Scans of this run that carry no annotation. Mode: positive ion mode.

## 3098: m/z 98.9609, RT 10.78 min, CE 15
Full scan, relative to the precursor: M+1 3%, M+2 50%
strong (>30%): 55.128

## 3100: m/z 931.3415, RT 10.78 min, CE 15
strong (>30%): 52.917 70.065 90.962 395.211 594.359 637.858 830.889 839.429 863.449 868.225 871.757 887.963 897.929 906.216 929.479
medium (5-30%): 136.072 202.120 213.102 349.329 380.156 407.088 415.190 481.200 573.339 599.344 688.363 691.067 773.924 783.399 796.131 815.389 854.924 861.497 923.897 924.515 927.461

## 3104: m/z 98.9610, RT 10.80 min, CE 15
strong (>30%): 70.995

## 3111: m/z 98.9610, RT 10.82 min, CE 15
strong (>30%): 57.601 91.835

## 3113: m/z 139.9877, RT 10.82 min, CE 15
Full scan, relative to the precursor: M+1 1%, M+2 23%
strong (>30%): 98.960

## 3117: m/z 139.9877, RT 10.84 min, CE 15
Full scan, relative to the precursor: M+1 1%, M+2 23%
strong (>30%): 59.331

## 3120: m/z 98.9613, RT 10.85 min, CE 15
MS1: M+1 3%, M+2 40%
strong (>30%): 61.959
medium (5-30%): 59.214 90.799

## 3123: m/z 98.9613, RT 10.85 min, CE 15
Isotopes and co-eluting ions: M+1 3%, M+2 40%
strong (>30%): 92.178

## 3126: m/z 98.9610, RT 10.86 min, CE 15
strong (>30%): 59.994 62.013 63.936 69.969 76.938 79.054
medium (5-30%): 52.929 68.098 72.900 74.073 77.974 78.999 85.872 86.068 91.859 94.065

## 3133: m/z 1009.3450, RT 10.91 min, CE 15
strong (>30%): 80.110 258.819 770.919 815.287 835.609 837.777 851.907 858.337 859.482 883.130 912.120 913.445 922.738 925.954 929.925 942.618 944.495 956.178 956.365 962.121 962.998 964.251 969.647 974.659 978.354 981.116 989.127 989.190 993.322 995.578 996.329 996.933 1001.130 1001.359
medium (5-30%): 790.595 967.365

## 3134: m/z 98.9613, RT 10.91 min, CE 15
strong (>30%): 77.809

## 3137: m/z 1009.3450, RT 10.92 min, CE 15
strong (>30%): 120.079 243.881 481.051 595.697 618.984 643.354 695.628 751.450 777.380 794.400 812.966 822.400 835.615 848.721 848.947 887.273 903.818 909.500 916.395 920.486 934.468 936.753 939.129 941.027 953.834 955.809 965.846 970.992 986.599 990.992 996.910
medium (5-30%): 288.176 416.213 528.332 568.307 872.361

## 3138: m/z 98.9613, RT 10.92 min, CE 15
strong (>30%): 51.674 52.117 53.917 62.540 96.172

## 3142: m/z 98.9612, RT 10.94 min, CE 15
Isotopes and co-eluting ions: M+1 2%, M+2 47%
strong (>30%): 61.933 65.915 66.985 68.929 75.060 84.927 86.983 92.960
medium (5-30%): 50.963 51.069 52.923 54.056 59.003 61.046 75.997 90.090

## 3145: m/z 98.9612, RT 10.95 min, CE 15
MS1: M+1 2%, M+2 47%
strong (>30%): 55.983 84.347 84.782

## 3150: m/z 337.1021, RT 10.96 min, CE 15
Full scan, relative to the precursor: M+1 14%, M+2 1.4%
strong (>30%): 81.920 107.048 120.872 122.905 135.053 150.932 153.067 178.087 184.932 187.088 187.134 192.094 208.927 229.215 237.296 237.918 242.728 279.863 298.952 299.957 337.098

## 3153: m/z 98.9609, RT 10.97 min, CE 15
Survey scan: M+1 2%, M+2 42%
strong (>30%): 91.979 95.095

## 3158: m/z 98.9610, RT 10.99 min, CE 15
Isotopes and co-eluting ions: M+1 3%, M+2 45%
strong (>30%): 70.093 87.096
medium (5-30%): 58.052 64.917 67.902 70.014 79.968 81.920 81.993 86.016 86.109
weak (<5%): 62.004 80.089 86.029 91.885

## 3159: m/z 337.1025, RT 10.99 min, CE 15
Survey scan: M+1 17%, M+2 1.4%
strong (>30%): 241.290 337.104
medium (5-30%): 76.935 79.053 139.110 158.975 160.064 169.055 190.090 192.935 204.906 223.092 227.089 254.819 285.274 289.984 294.693 317.042 317.702
weak (<5%): 120.867 152.108 154.897 182.993 194.851 237.823

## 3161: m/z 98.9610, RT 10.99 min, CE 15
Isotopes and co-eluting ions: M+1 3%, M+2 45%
strong (>30%): 80.619 81.270 87.800 94.459

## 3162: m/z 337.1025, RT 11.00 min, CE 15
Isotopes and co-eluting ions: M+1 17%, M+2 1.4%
strong (>30%): 337.099
medium (5-30%): 52.078 98.984 102.983 123.077 134.904 155.990 156.977 160.989 162.965 166.084 214.827 216.853 250.957 256.858 257.959 306.145

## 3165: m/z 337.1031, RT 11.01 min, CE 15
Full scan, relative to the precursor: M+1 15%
strong (>30%): 62.970 99.960 163.098 189.111 223.765 232.886 234.957 239.959 280.009 299.698 301.962 306.889 320.813 323.121 327.747 332.935 337.107
medium (5-30%): 80.086 106.859 109.005 138.975 154.180 157.902 161.940 164.861 195.097 203.863 211.179 244.855 245.855 252.169 276.115 316.993 317.674 334.133 334.834

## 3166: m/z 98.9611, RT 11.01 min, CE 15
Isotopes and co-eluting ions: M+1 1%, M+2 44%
strong (>30%): 91.028

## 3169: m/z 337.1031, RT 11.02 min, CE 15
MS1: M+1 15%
strong (>30%): 81.071 114.037 118.061 166.076 166.857 176.986 190.085 228.188 236.825 257.814 304.084 337.106
medium (5-30%): 117.872 261.733 279.103

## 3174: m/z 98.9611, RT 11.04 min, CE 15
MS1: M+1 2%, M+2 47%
strong (>30%): 95.025
medium (5-30%): 52.019 55.047 65.981 68.020 74.989 77.996 78.066 80.942 85.058 85.080 94.995
weak (<5%): 53.902 64.914

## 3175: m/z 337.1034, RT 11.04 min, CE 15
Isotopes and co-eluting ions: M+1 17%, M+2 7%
strong (>30%): 52.043 77.038 153.069 157.097 162.064 192.045 193.123 197.131 208.872 211.008 214.178 236.829 292.284 295.161 320.998 333.392 337.103
medium (5-30%): 123.996

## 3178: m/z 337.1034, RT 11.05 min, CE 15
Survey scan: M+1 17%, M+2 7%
strong (>30%): 182.101 236.136 243.236 258.822 305.135 337.105
medium (5-30%): 111.972 118.920 131.993 134.105 164.871 183.029 198.832 236.822 236.828 237.274 264.070 300.106

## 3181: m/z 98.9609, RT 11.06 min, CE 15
strong (>30%): 54.067 55.060 60.994 69.982 77.001 78.999 79.089 86.983 88.889
medium (5-30%): 88.972 95.921

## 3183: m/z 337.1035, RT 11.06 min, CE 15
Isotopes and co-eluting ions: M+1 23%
strong (>30%): 249.789 313.179
medium (5-30%): 95.085 118.861 120.871 134.942 149.133 158.901 164.875 178.077 181.864 186.027 226.023 230.150 236.841 241.133 250.906 258.116 312.878 328.895 337.101

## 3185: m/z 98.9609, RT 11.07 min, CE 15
strong (>30%): 62.518

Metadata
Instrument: Waters SYNAPT G2-S
